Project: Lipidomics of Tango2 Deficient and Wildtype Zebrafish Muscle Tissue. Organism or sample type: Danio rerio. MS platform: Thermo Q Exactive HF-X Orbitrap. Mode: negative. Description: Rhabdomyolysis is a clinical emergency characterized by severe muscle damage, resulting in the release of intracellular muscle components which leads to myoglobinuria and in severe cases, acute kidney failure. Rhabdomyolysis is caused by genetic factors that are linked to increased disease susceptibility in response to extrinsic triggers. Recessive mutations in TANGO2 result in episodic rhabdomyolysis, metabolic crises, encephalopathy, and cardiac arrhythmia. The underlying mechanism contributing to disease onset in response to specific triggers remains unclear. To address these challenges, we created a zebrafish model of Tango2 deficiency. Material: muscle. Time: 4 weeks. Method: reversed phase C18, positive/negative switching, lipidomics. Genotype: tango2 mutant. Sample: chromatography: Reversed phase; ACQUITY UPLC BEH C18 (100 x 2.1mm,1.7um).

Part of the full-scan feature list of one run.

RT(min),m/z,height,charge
4.91,518.1250,6.1e5,-
4.91,516.1276,5.9e5,-
4.91,283.2643,5.4e5,-
4.91,762.6021,3.7e5,-
4.91,500.0867,2.5e5,-
4.91,371.0665,2.0e5,-
4.94,407.1221,6.7e5,-
4.94,444.0692,6.5e5,-
4.94,383.1030,4.7e5,-
4.94,409.1185,4.2e5,-
4.94,279.2330,3.4e5,-
4.94,323.0123,2.8e5,-
4.96,381.1061,6.6e5,-
4.96,379.1587,3.5e5,-
4.96,521.0217,2.8e5,-
4.96,495.4061,2.7e5,-
4.96,736.5883,2.1e5,-
4.99,746.6158,3.3e5,-
4.99,548.1780,3.2e5,-
4.99,434.0260,2.7e5,-
4.99,294.1827,2.0e5,-
4.99,491.0490,2.0e5,-
5.01,651.3241,4.7e5,-
5.01,497.2242,3.3e5,-
5.01,283.0003,2.5e5,-
5.03,863.5065,8.8e5,-
5.03,491.1893,5.2e5,-
5.03,506.3262,5.2e5,-
5.03,485.2001,4.5e5,-
5.03,486.1888,3.9e5,-
5.03,418.1599,3.8e5,-
5.03,560.0418,3.2e5,-
5.03,507.2528,2.7e5,-
5.03,861.6020,2.5e5,-
5.03,242.1761,2.4e5,-
5.03,339.0068,2.0e5,-
5.06,527.1662,8.0e5,-
5.06,735.5842,4.7e5,-
5.06,423.3844,2.5e5,-
5.06,522.1664,2.4e5,-
5.08,367.0346,2.4e5,-
5.08,385.0095,2.0e5,-
5.11,374.2454,2.4e5,-
5.11,266.9864,2.3e5,-
5.13,425.3640,5.0e5,-
5.13,402.0591,3.0e5,-
5.13,420.9903,2.8e5,-
5.15,218.9375,9.7e5,-
5.18,329.2487,3.2e5,-
5.18,501.0154,3.1e5,-
5.18,373.0092,2.0e5,-
5.20,492.0879,5.1e5,-
5.20,490.0905,4.9e5,-
5.20,861.0562,2.7e5,-
5.20,220.8450,2.5e5,-
5.20,395.0107,2.1e5,-
5.23,862.5802,5.4e5,-
5.23,404.0559,3.6e5,-
5.25,863.5274,1.2e6,1
5.25,201.8346,2.6e5,-
5.25,861.6281,2.3e5,-
5.25,249.9780,1.7e5,-
5.25,217.8499,1.6e5,-
5.28,862.6327,7.8e5,1
5.28,246.9994,2.0e5,-
5.30,468.0874,5.2e5,-
5.30,466.0903,4.9e5,-
5.30,610.2061,2.6e5,-
5.30,228.9690,2.2e5,-
5.30,540.0370,2.0e5,-
5.32,430.0716,4.5e5,-
5.32,471.0246,2.9e5,-
5.32,481.0090,2.6e5,-
5.32,226.9712,2.1e5,-
5.35,428.0750,5.7e5,-
5.35,301.6747,4.2e5,-
5.35,468.1506,2.4e5,-
5.35,332.1129,2.2e5,-
5.35,244.9843,1.9e5,-
5.37,745.6118,5.5e5,-
5.37,263.8893,3.9e5,-
5.40,863.5908,3.5e5,-
5.40,245.0793,3.4e5,-
5.40,862.5272,3.0e5,-
5.40,920.1666,2.6e5,-
5.40,218.9302,2.5e5,-
5.42,223.8391,3.6e5,-
5.42,216.9888,2.1e5,-
5.44,794.0739,3.2e5,-
5.44,796.0852,2.3e5,-
5.44,381.2318,2.0e5,-
5.47,481.4269,2.1e5,-
5.47,203.8314,1.8e5,-
5.49,464.3146,4.1e5,-
5.49,813.0724,3.1e5,-
5.54,863.5240,1.1e6,1
5.54,793.5325,6.1e5,-
5.54,299.8660,3.2e5,-
5.54,297.8690,2.7e5,-
5.54,431.0120,2.6e5,-
